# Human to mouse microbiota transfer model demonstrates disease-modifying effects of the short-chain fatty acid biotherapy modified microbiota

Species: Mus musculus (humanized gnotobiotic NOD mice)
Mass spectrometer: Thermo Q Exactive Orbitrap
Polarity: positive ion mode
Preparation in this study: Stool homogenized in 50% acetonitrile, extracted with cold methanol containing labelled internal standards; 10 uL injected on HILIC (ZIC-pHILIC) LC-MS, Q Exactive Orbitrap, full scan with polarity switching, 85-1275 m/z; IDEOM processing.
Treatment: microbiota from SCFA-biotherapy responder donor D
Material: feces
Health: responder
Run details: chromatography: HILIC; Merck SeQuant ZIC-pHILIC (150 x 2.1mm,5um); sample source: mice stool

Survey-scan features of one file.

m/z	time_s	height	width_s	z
222.0879	618	3.7e6	22	-
249.1083	618	2.1e6	35	-
204.0113	618	1.7e6	14	-
266.1869	618	1.6e6	30	-
112.0623	618	1.6e6	19	-
373.1606	618	1.2e6	26	-
157.0974	618	1.1e6	20	-
457.1966	619	3.8e6	15	-
274.0926	619	3.7e6	48	-
416.1562	619	1.6e6	18	-
328.1240	619	1.1e6	17	-
223.0719	619	3.6e6	14	-
218.0928	619	2.6e6	21	-
275.1971	619	2.6e6	15	-
181.0975	619	1.7e6	18	-
491.2507	619	1.6e6	8	-
209.1288	619	1.5e6	31	-
401.1128	619	1.2e6	11	-
212.1039	620	5.5e6	15	-
325.1391	620	4.9e6	25	-
178.0614	620	3.4e6	15	-
542.2572	620	2.2e6	15	-
310.1409	620	2.1e6	20	-
199.0716	620	1.9e6	17	-
157.0611	620	1.9e6	16	-
399.0837	620	1.7e6	10	-
218.0485	620	1.6e6	16	-
398.1450	621	2.8e6	19	-
447.2158	621	1.7e6	18	-
357.2136	621	1.3e6	17	-
355.1863	621	1.3e6	15	-
329.1653	621	1.1e6	16	-
115.0867	622	5.4e6	13	-
309.1445	622	3.6e6	23	-
248.1030	622	1.3e6	14	-
173.0923	622	1.2e6	23	-
318.1668	623	3.8e6	17	-
305.1164	623	1.5e6	14	-
180.0657	623	1.4e6	36	-
379.2958	623	1.4e6	5	-
348.1449	624	5.1e6	13	1
329.1467	624	2.6e6	9	-
306.1816	624	1.7e6	27	-
266.1751	624	1.5e6	30	-
321.1063	624	1.3e6	5	-
346.1626	624	1.1e6	17	-
138.0188	625	2.1e6	13	-
196.0046	625	1.8e6	15	-
334.1914	625	1.7e6	16	-
165.0762	625	1.6e6	16	-
358.1973	625	1.1e6	16	-
512.1863	625	1.1e6	14	-
132.0657	626	2.5e6	21	-
155.0455	626	2.1e6	13	-
423.1861	626	1.4e6	14	-
241.1552	626	1.3e6	66	-
284.1610	626	1.3e6	23	-
167.5994	627	3.3e6	15	-
323.1239	627	3.1e6	27	-
145.1056	627	2.7e6	11	-
304.1198	627	2.1e6	16	-
236.1496	627	2.0e6	20	-
314.1371	627	2.0e6	25	-
392.1376	627	1.7e6	19	-
199.0804	627	1.5e6	27	-
376.1721	627	1.2e6	17	-
225.1230	627	1.1e6	60	-
304.1383	627	1.1e6	9	-
266.1020	628	1.2e6	15	-
227.1125	628	1.2e6	14	-
285.1078	629	6.1e6	17	-
197.0925	629	2.3e6	30	-
204.1595	629	2.0e6	12	-
401.1672	629	1.6e6	43	-
336.1553	629	1.1e6	6	-
260.1608	629	3.3e6	15	-
179.0822	629	1.9e6	23	-
352.1869	629	1.6e6	51	-
234.1337	629	1.4e6	53	-
172.0608	629	1.3e6	39	-
207.0946	629	1.2e6	19	-
326.1232	629	1.2e6	13	-
292.1660	629	1.2e6	25	-
318.1179	629	1.1e6	8	-
398.2040	630	5.6e6	19	-
236.1031	630	2.7e6	16	-
204.0150	630	2.0e6	11	-
204.1671	630	1.9e6	6	-
335.1461	630	1.4e6	35	-
337.1869	630	1.4e6	10	-
178.1079	630	1.1e6	15	-
215.1391	630	1.1e6	21	-
188.1035	631	2.0e6	26	-
326.1824	631	2.0e6	10	-
188.0809	631	1.5e6	5	-
220.0828	631	1.3e6	21	-
219.1344	631	1.2e6	12	-
392.1835	631	1.1e6	15	-
204.1130	632	5.7e6	16	-
162.1128	632	5.4e6	25	-
289.1186	632	2.2e6	12	-
273.1170	632	1.8e6	19	-
223.1082	632	1.8e6	44	-
355.1498	632	1.5e6	25	-
232.0819	632	1.3e6	39	-
255.1177	633	5.6e6	15	-
256.1292	633	4.2e6	15	-
341.1709	633	3.8e6	13	-
370.1613	633	3.6e6	16	-
228.0740	633	2.5e6	31	-
203.0559	633	2.4e6	15	-
221.0925	633	2.2e6	19	-
372.0750	633	1.6e6	15	-
399.2080	633	1.2e6	17	-
379.2956	633	1.1e6	8	-
251.1031	634	4.5e6	36	-
142.0501	634	3.3e6	19	-
796.3072	634	2.0e6	25	-
280.1179	634	1.9e6	16	-
326.1440	634	1.9e6	20	-
92.1103	634	1.6e6	13	-
307.1655	634	1.2e6	12	-
114.0550	635	4.6e6	32	-
242.0427	635	3.8e6	27	-
475.1932	635	2.3e6	16	-
322.1402	635	2.2e6	16	-
142.0865	635	1.8e6	14	-
456.2088	635	1.7e6	12	-
331.1497	635	1.6e6	33	-
450.2356	635	1.4e6	15	-
370.2055	635	1.1e6	11	-
221.1134	636	5.4e6	17	-
325.1761	636	4.0e6	15	-
248.0510	636	2.3e6	20	-
359.1570	636	1.9e6	10	-
483.2489	636	1.5e6	26	-
291.1339	636	1.3e6	29	-
242.1392	636	1.1e6	19	-
152.0709	637	1.8e6	17	-
245.1499	637	1.7e6	26	-
353.1715	637	1.6e6	34	-
170.0928	637	1.4e6	19	-
410.1664	637	1.4e6	6	-
338.1715	637	1.3e6	15	-
320.1342	637	1.1e6	14	-
203.1395	637	1.1e6	24	-
245.1129	638	6.0e6	45	-
449.2325	638	5.1e6	12	-
243.1343	638	2.6e6	25	-
211.1180	638	2.1e6	18	-
365.1553	638	1.8e6	17	-
188.1286	638	1.8e6	32	-
376.1719	638	1.6e6	23	-
464.1745	638	1.5e6	8	-
229.0539	638	1.3e6	11	-
164.0708	638	1.1e6	9	-
325.1132	638	1.1e6	15	-
214.0812	638	1.1e6	15	-
331.0991	638	1.1e6	19	-
268.1178	639	4.3e6	30	-
156.0770	639	4.1e6	21	-
437.2402	639	2.3e6	13	-
344.1458	639	2.0e6	22	-
337.1427	639	1.9e6	15	-
356.1462	639	1.7e6	31	-
266.1136	639	1.6e6	19	-
209.0924	639	1.3e6	17	-
347.0951	639	5.9e6	18	-
142.0695	639	2.6e6	15	-
165.1026	639	2.3e6	20	-
355.2232	639	2.2e6	16	-
213.0775	640	5.1e6	17	-
364.1718	640	1.8e6	11	-
494.1499	640	1.8e6	9	-
348.1775	640	1.6e6	14	-
310.1273	640	1.2e6	10	-
186.0865	640	1.1e6	7	-
164.0921	641	5.8e6	17	-
206.0662	641	3.0e6	18	-
381.1663	641	1.9e6	63	-
341.1836	641	1.6e6	31	-
263.1322	641	1.5e6	34	-
280.0927	641	1.3e6	12	-
144.0811	641	1.1e6	15	-
146.0815	642	5.6e6	16	-
246.1450	642	2.2e6	14	-
192.0663	642	1.8e6	28	-
350.1603	642	1.6e6	18	-
433.1223	643	3.7e6	8	1
298.1491	643	2.6e6	13	-
194.1031	643	2.2e6	22	-
233.1007	643	1.9e6	15	-
291.1555	643	1.6e6	18	-
354.1665	643	1.6e6	24	-
383.1820	643	1.5e6	44	-
291.0858	643	1.5e6	22	-
396.1775	643	1.3e6	23	-
155.0536	643	1.1e6	19	-
186.1130	644	3.7e6	20	-
208.0280	644	3.5e6	14	-
